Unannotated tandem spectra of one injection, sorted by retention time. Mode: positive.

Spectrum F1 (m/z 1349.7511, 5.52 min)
mz,intensity
1071.5927,17
1057.5502,9
1047.6145,9
1047.0924,12
1040.5923,24
1039.5884,29
1032.6176,23
969.0502,10
968.5255,13
968.0302,12
707.3884,14
638.3528,28
585.3279,19
584.3362,19
583.3301,66
537.3047,9
475.2286,27
463.2653,13
458.2699,28
457.2686,100
455.2682,12
453.2484,13
409.2501,15
395.2720,9
365.2246,11
342.1838,17
340.1662,15
337.2288,9
327.1799,10
326.1733,42
300.1946,26
296.1997,10
231.1777,10
227.1055,32
201.1243,21
199.1094,12

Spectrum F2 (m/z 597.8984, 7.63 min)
mz,intensity
595.3852,17
365.1039,20
333.1868,13
221.1367,15
177.1143,60
133.0853,100
89.0603,24

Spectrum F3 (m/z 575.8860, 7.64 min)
mz,intensity
333.1886,46
177.1135,64
169.1937,30
144.0789,22
134.0910,24
133.0880,98
117.0893,22
89.0614,100

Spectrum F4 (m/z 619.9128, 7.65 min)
mz,intensity
559.0175,6
558.0169,38
541.0109,7
540.0060,100
478.9920,6
477.9873,33
475.9948,23
457.9735,4
455.9874,18
415.9718,16
414.9584,4
413.9763,11
395.9693,5
393.9706,20
391.9828,3
353.9572,6
351.9578,14
349.9632,4
331.9536,12
311.9543,3
291.9474,3
289.9414,4
274.9297,4
267.9387,3
248.9755,3
247.9296,3
168.0044,3

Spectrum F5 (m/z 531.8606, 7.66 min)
mz,intensity
377.2101,32
333.1922,47
221.1391,30
177.1122,95
166.0879,27
146.0940,26
144.0773,56
133.0855,74
124.0804,28
89.0605,100

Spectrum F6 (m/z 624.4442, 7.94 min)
mz,intensity
622.0285,100
558.0132,3
540.0053,12
477.9909,3
475.9934,3
455.9863,2
393.9718,3

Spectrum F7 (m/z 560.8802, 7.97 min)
mz,intensity
177.1144,41
133.0850,100

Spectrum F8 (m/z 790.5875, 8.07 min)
mz,intensity
790.5898,6
788.6164,9
773.5771,3
606.5645,7
605.5605,6
365.1034,4
185.0778,6
184.0739,100
183.2103,4
177.1126,8
168.0368,3
133.0862,11
125.0000,6
89.0609,10

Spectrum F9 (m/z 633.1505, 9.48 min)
mz,intensity
633.1517,100
431.0918,2
374.1034,2
373.0981,4
372.0995,2
371.0958,2
361.0226,5
359.0258,3
358.0650,4
357.0695,10
356.0713,6
355.0695,5
302.0612,2
301.0551,5
300.0656,4
299.0622,5
288.0073,2
287.0085,3
286.0109,5
285.0097,5
283.0504,2
268.9990,2
227.0401,4
226.0445,3
225.0456,6
224.0646,3
223.0649,9
73.0499,2

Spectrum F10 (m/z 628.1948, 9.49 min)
mz,intensity
625.0438,3
431.0905,5
430.0889,6
429.0862,11
373.0942,6
372.1013,6
371.1025,22
365.1054,5
361.0256,7
360.0251,6
359.0278,17
357.0661,15
356.0717,35
355.0713,100
341.0171,7
301.0590,14
300.0621,16
299.0620,66
297.0815,4
287.0095,10
286.0071,13
285.0113,55
282.0457,5
281.0515,11
267.0006,3
227.0374,5
226.0426,6
225.0440,23
224.0654,11
223.0638,52
207.0335,6
167.0553,5
149.0436,8
147.0650,4
91.0584,4
73.0478,4

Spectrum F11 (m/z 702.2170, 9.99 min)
mz,intensity
429.0831,20
373.0900,16
371.1003,22
365.1047,39
361.0292,11
360.0339,20
359.0297,42
357.0629,12
356.0694,36
355.0699,100
341.0251,10
301.0536,14
300.0633,18
299.0610,43
297.0897,12
286.0133,19
285.0087,35
281.0507,14
266.9985,8
225.0436,31
224.0601,11
223.0608,40
167.0595,10
149.0455,15

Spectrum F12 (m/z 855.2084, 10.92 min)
mz,intensity
855.2055,100
371.1033,5
365.1069,14
357.0718,7
356.0670,8
355.0702,9
295.8954,6
215.9969,5

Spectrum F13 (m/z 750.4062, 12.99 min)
mz,intensity
713.3823,8
712.3839,18
711.3779,41
710.3798,54
709.3785,100
541.9356,4
368.9484,9
365.1051,5
307.9844,5
295.8917,4
237.9851,6

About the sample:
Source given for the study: food metagenome
Instrument: maXis
Study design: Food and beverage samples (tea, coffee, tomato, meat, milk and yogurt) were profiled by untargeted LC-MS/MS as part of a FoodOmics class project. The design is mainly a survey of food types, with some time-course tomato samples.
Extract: ethanol
Method: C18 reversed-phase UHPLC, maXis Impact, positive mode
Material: yogurt
Title: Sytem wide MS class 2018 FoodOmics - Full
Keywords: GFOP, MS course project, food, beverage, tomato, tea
